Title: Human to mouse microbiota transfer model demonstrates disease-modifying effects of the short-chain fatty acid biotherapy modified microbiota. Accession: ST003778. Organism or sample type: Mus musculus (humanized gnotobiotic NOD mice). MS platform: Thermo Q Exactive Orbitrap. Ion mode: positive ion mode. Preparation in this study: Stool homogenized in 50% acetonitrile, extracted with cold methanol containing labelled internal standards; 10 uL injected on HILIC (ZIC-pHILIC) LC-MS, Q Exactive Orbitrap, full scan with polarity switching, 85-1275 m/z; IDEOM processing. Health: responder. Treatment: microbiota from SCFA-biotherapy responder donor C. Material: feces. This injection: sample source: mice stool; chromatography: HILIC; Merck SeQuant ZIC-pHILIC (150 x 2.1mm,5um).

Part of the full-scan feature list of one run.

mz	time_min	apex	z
321.218	7.63	5.4e6	-
127.050	7.63	5.3e6	-
298.097	7.63	5.0e6	-
323.160	7.63	4.9e6	-
336.253	7.63	4.8e6	-
340.138	7.63	4.7e6	-
248.114	7.63	4.7e6	-
352.153	7.63	4.7e6	-
208.134	7.63	4.6e6	-
338.135	7.63	4.5e6	-
380.133	7.63	4.5e6	-
260.128	7.63	4.5e6	-
326.158	7.63	4.2e6	-
335.160	7.63	4.0e6	-
268.130	7.63	3.9e6	-
314.123	7.63	3.9e6	-
196.134	7.63	3.8e6	-
293.149	7.63	3.6e6	-
533.328	7.63	3.6e6	1
168.114	7.63	3.5e6	-
279.134	7.63	3.5e6	-
296.148	7.63	3.5e6	-
354.154	7.63	3.4e6	-
335.233	7.63	3.2e6	-
468.306	7.63	3.2e6	-
263.139	7.63	3.1e6	-
280.117	7.63	3.0e6	-
303.155	7.63	3.0e6	-
258.145	7.63	3.0e6	-
301.119	7.63	2.9e6	-
155.082	7.63	2.9e6	-
283.128	7.63	2.8e6	-
344.280	7.63	2.8e6	-
212.128	7.63	2.8e6	-
287.139	7.63	2.8e6	-
324.158	7.63	2.7e6	-
401.338	7.63	2.7e6	-
273.122	7.63	2.7e6	-
306.132	7.63	2.7e6	-
206.118	7.63	2.7e6	-
400.248	7.63	2.6e6	-
364.139	7.63	2.6e6	-
349.176	7.63	2.6e6	-
154.087	7.63	2.5e6	-
184.108	7.63	2.5e6	-
363.155	7.63	2.5e6	-
336.144	7.63	2.5e6	-
246.113	7.63	2.5e6	-
266.139	7.63	2.5e6	-
188.129	7.63	2.4e6	-
266.124	7.63	2.4e6	-
373.306	7.63	2.4e6	-
240.135	7.63	2.4e6	-
432.332	7.63	2.3e6	-
350.244	7.63	2.3e6	-
347.233	7.63	2.3e6	-
276.089	7.63	2.2e6	-
264.123	7.63	2.2e6	-
198.113	7.63	2.1e6	-
210.124	7.63	2.1e6	-
285.124	7.63	2.1e6	-
305.149	7.63	2.1e6	-
338.160	7.63	2.1e6	-
254.139	7.63	2.0e6	-
319.165	7.63	2.0e6	-
368.113	7.63	1.9e6	-
362.123	7.63	1.9e6	-
346.213	7.63	1.9e6	-
407.182	7.63	1.9e6	-
236.128	7.63	1.9e6	-
395.182	7.63	1.9e6	-
348.145	7.63	1.9e6	-
243.098	7.63	1.9e6	-
302.103	7.63	1.8e6	-
291.133	7.63	1.8e6	-
364.187	7.63	1.8e6	-
386.123	7.63	1.8e6	-
448.280	7.63	1.7e6	-
435.177	7.63	1.7e6	-
278.124	7.63	1.7e6	-
334.129	7.63	1.7e6	-
317.150	7.63	1.6e6	-
384.253	7.63	1.6e6	-
362.208	7.63	1.6e6	-
291.196	7.63	1.5e6	-
368.133	7.63	1.5e6	-
253.155	7.63	1.5e6	-
326.210	7.63	1.5e6	-
244.138	7.63	1.5e6	-
241.155	7.63	1.5e6	-
356.134	7.63	1.5e6	-
377.135	7.63	1.5e6	-
238.144	7.63	1.4e6	-
234.149	7.63	1.4e6	-
277.155	7.63	1.4e6	-
207.113	7.63	1.3e6	-
394.150	7.63	1.1e6	-
278.161	7.63	1.1e6	-
225.076	7.63	1.1e6	-
224.129	7.64	5.5e6	-
336.229	7.64	5.4e6	-
239.139	7.64	5.1e6	-
334.238	7.64	5.1e6	-
310.129	7.64	4.6e6	-
353.170	7.64	4.4e6	-
252.123	7.64	4.1e6	-
541.266	7.64	3.9e6	-
351.155	7.64	3.7e6	-
270.133	7.64	3.4e6	-
209.093	7.64	3.3e6	-
337.176	7.64	3.1e6	-
333.144	7.64	3.1e6	-
309.180	7.64	3.0e6	-
226.119	7.64	2.9e6	-
220.097	7.64	2.9e6	-
262.107	7.64	2.9e6	-
218.139	7.64	2.9e6	-
370.149	7.64	2.9e6	-
200.140	7.64	2.6e6	-
237.124	7.64	2.6e6	-
355.186	7.64	2.6e6	-
312.159	7.64	2.6e6	-
361.139	7.64	2.6e6	-
435.224	7.64	2.5e6	-
329.114	7.64	2.5e6	-
250.144	7.64	2.4e6	-
359.231	7.64	2.4e6	-
330.154	7.64	2.3e6	-
466.292	7.64	2.3e6	-
333.218	7.64	2.3e6	-
417.203	7.64	2.2e6	-
304.227	7.64	2.2e6	-
332.197	7.64	2.2e6	-
365.171	7.64	2.1e6	-
290.139	7.64	2.0e6	-
304.118	7.64	2.0e6	-
307.166	7.64	2.0e6	-
397.233	7.64	1.9e6	-
153.066	7.64	1.9e6	-
433.198	7.64	1.9e6	-
278.139	7.64	1.8e6	-
339.192	7.64	1.8e6	-
298.143	7.64	1.8e6	-
424.306	7.64	1.7e6	-
423.178	7.64	1.7e6	-
374.208	7.64	1.7e6	-
251.139	7.64	1.7e6	-
448.308	7.64	1.7e6	-
372.165	7.64	1.7e6	-
242.139	7.64	1.6e6	-
389.170	7.64	1.6e6	-
271.166	7.64	1.6e6	-
367.187	7.64	1.5e6	-
351.192	7.64	1.5e6	-
329.171	7.64	1.5e6	-
355.204	7.64	1.4e6	-
320.162	7.64	1.3e6	-
352.224	7.64	1.2e6	-
354.204	7.64	1.2e6	-
444.214	7.64	1.2e6	-
366.204	7.64	1.2e6	-
324.143	7.66	4.8e6	-
317.113	7.66	3.2e6	-
542.270	7.66	3.1e6	-
347.160	7.66	3.0e6	-
442.317	7.66	3.0e6	-
443.161	7.66	2.9e6	-
364.223	7.66	2.9e6	-
350.208	7.66	2.4e6	-
379.150	7.66	2.3e6	-
273.182	7.66	2.2e6	-
429.146	7.66	2.0e6	-
258.080	7.66	1.9e6	-
326.176	7.66	1.5e6	-
388.187	7.66	1.5e6	-
346.187	7.66	1.4e6	-
375.156	7.66	1.4e6	-
260.150	7.66	1.3e6	-
340.190	7.66	1.2e6	-
327.154	7.67	5.0e6	-
248.092	7.67	4.1e6	-
174.113	7.67	4.1e6	-
549.290	7.67	4.0e6	-
306.148	7.67	2.9e6	-
186.113	7.67	2.6e6	-
278.102	7.67	2.3e6	-
313.118	7.67	2.2e6	-
350.173	7.67	2.0e6	-
216.102	7.67	1.6e6	-
535.277	7.67	1.5e6	-
275.139	7.67	1.4e6	-
272.149	7.67	1.2e6	-
228.160	7.67	1.1e6	-
341.170	7.69	4.3e6	-
246.170	7.69	4.0e6	-
292.118	7.69	2.9e6	-
334.165	7.69	2.9e6	-
263.103	7.69	2.7e6	-
338.123	7.69	2.2e6	-
367.150	7.69	2.1e6	-
327.192	7.69	1.9e6	-
456.214	7.69	1.7e6	-
506.193	7.69	1.7e6	-
378.118	7.69	1.6e6	-
373.274	7.69	1.6e6	-
190.050	7.69	1.6e6	-
247.108	7.69	1.5e6	-
238.071	7.69	1.4e6	-
271.060	7.69	1.2e6	-
235.170	7.70	4.5e6	-
222.077	7.70	4.2e6	-
193.123	7.70	4.0e6	-
298.127	7.70	3.6e6	-
301.103	7.70	2.8e6	-
284.126	7.70	2.7e6	-
271.191	7.70	2.4e6	-
232.155	7.70	2.4e6	-
223.170	7.70	2.4e6	-
297.158	7.70	2.0e6	-
266.067	7.70	1.6e6	-
258.123	7.70	1.6e6	-
279.098	7.70	1.6e6	-
334.104	7.70	1.5e6	-
373.141	7.70	1.3e6	-
285.126	7.70	1.1e6	-
269.066	7.72	4.3e6	-
319.202	7.72	2.6e6	-
233.150	7.72	2.1e6	-
291.146	7.72	1.7e6	-
228.069	7.72	1.7e6	-
227.128	7.72	1.5e6	-
396.129	7.72	1.2e6	-
283.108	7.73	5.3e6	-
216.123	7.73	4.2e6	-
118.086	7.73	2.7e6	-
264.109	7.73	2.4e6	-
299.173	7.73	2.3e6	-
369.177	7.73	2.1e6	-
415.129	7.73	2.0e6	-
295.079	7.73	2.0e6	-
332.170	7.73	1.9e6	-
215.056	7.73	1.4e6	-
240.098	7.73	1.3e6	-
385.213	7.75	5.3e6	1
276.108	7.75	3.6e6	-
658.198	7.75	2.9e6	-
408.311	7.75	2.9e6	-
230.139	7.75	2.8e6	-
248.150	7.75	2.8e6	-
152.071	7.75	2.4e6	-
282.146	7.75	2.2e6	-
437.192	7.75	1.7e6	-
180.066	7.76	5.3e6	-
255.134	7.76	4.0e6	-
265.118	7.76	3.2e6	-
255.087	7.76	2.5e6	-
195.113	7.76	2.4e6	-
277.129	7.76	2.2e6	-
345.112	7.76	1.9e6	-
421.208	7.76	1.8e6	-
405.166	7.76	1.6e6	-
290.103	7.78	4.0e6	-
224.112	7.78	1.7e6	-
108.044	7.78	1.2e6	-
181.098	7.79	1.7e6	-
125.071	7.79	1.3e6	-
140.082	7.81	4.8e6	-
383.217	7.81	4.2e6	1
300.143	7.81	3.6e6	-
166.087	7.82	4.6e6	-
234.088	7.82	1.5e6	-
383.181	7.82	1.1e6	-
365.144	7.84	3.6e6	-
269.161	7.84	2.1e6	-
297.109	7.84	1.4e6	-
255.108	7.84	1.1e6	-
184.097	7.85	5.0e6	-
316.191	7.85	4.4e6	-
293.113	7.85	2.3e6	-
493.141	7.85	2.2e6	-
456.120	7.85	1.8e6	-
628.187	7.85	1.5e6	-
288.144	7.87	3.1e6	-
346.150	7.87	2.9e6	-
358.149	7.87	2.0e6	-
208.134	7.87	1.5e6	-
423.177	7.87	1.5e6	-
324.107	7.87	1.5e6	-
138.092	7.87	1.2e6	-
252.087	7.88	4.2e6	-
341.263	7.88	1.3e6	-
198.088	7.90	5.4e6	-
271.128	7.90	5.4e6	-
260.092	7.90	3.9e6	-
368.146	7.90	3.0e6	-
322.127	7.90	2.5e6	-
190.087	7.90	2.3e6	-
151.062	7.90	2.2e6	-
210.088	7.90	1.7e6	-
267.098	7.90	1.6e6	-
263.114	7.90	1.6e6	-
696.538	7.90	1.2e6	-
273.218	7.90	1.1e6	-
253.118	7.91	5.4e6	-
333.157	7.91	3.7e6	-
237.098	7.91	3.4e6	-
276.123	7.91	2.3e6	-
268.154	7.91	1.6e6	-
234.043	7.91	1.5e6	-
227.092	7.91	1.3e6	-
157.097	7.91	1.2e6	-
345.165	7.91	1.2e6	-
224.059	7.93	4.2e6	-
289.118	7.93	1.5e6	-
195.077	7.93	1.5e6	-
301.086	7.94	3.1e6	-
120.056	7.94	2.8e6	-
408.214	7.94	2.0e6	-
235.060	7.94	1.3e6	-
455.229	7.94	1.1e6	-
293.063	7.96	4.5e6	-
194.118	7.96	4.1e6	-
414.140	7.96	2.3e6	-
220.108	7.96	2.1e6	-
196.061	7.96	1.5e6	-
238.144	7.97	5.4e6	-
318.097	7.97	3.3e6	-
245.103	7.97	3.2e6	-
399.188	7.97	1.8e6	-
285.095	7.97	1.1e6	-
341.135	7.97	1.1e6	-
296.112	7.99	5.4e6	-
208.100	7.99	3.8e6	-
173.093	7.99	1.9e6	-
134.081	7.99	1.4e6	-
128.071	8.00	3.8e6	-
214.071	8.00	3.6e6	-
397.113	8.00	2.7e6	-
280.141	8.00	2.3e6	-
271.166	8.00	1.6e6	-
349.140	8.00	1.6e6	-
468.254	8.00	1.4e6	-
167.082	8.00	1.4e6	-
159.077	8.00	1.4e6	-
334.141	8.00	1.4e6	-
209.103	8.00	1.3e6	-
484.122	8.00	1.1e6	-
111.044	8.02	5.3e6	-
217.071	8.02	1.9e6	-
215.051	8.02	1.6e6	-
359.181	8.02	1.5e6	-
400.160	8.02	1.3e6	-
369.165	8.02	1.3e6	-
297.192	8.02	1.2e6	-
233.103	8.03	3.0e6	-
213.107	8.03	2.7e6	-
115.050	8.03	2.2e6	-
268.104	8.03	1.7e6	-
207.076	8.03	1.5e6	-
368.132	8.03	1.4e6	-
286.108	8.03	1.2e6	-
405.106	8.03	1.1e6	-
211.119	8.05	2.8e6	-
171.085	8.05	2.1e6	-
282.110	8.05	2.0e6	-
261.145	8.05	2.0e6	-
130.086	8.05	1.6e6	-
294.119	8.05	1.5e6	-
287.103	8.05	1.4e6	-
591.318	8.05	1.3e6	-
432.150	8.05	1.2e6	-
411.177	8.05	1.1e6	-
186.077	8.06	5.0e6	-
128.050	8.06	2.3e6	-
219.134	8.06	2.1e6	-
164.107	8.06	2.1e6	-
303.228	8.06	1.5e6	-
238.082	8.06	1.4e6	-
381.112	8.06	1.3e6	-
350.170	8.06	1.1e6	-
315.154	8.08	2.4e6	-
154.061	8.08	2.2e6	-
394.198	8.08	1.6e6	-
201.124	8.08	1.6e6	-
341.187	8.08	1.5e6	-
327.104	8.08	1.2e6	-
240.087	8.10	5.6e6	-
213.124	8.10	5.4e6	-
225.087	8.10	1.7e6	-
336.120	8.11	2.8e6	-
495.247	8.11	2.3e6	-
192.085	8.11	2.0e6	-
302.172	8.11	1.4e6	-
424.223	8.11	1.3e6	-
195.123	8.11	1.2e6	-
378.118	8.11	1.2e6	-
285.123	8.11	1.2e6	-
326.159	8.11	1.2e6	-
148.097	8.11	1.2e6	-
253.155	8.11	1.1e6	-
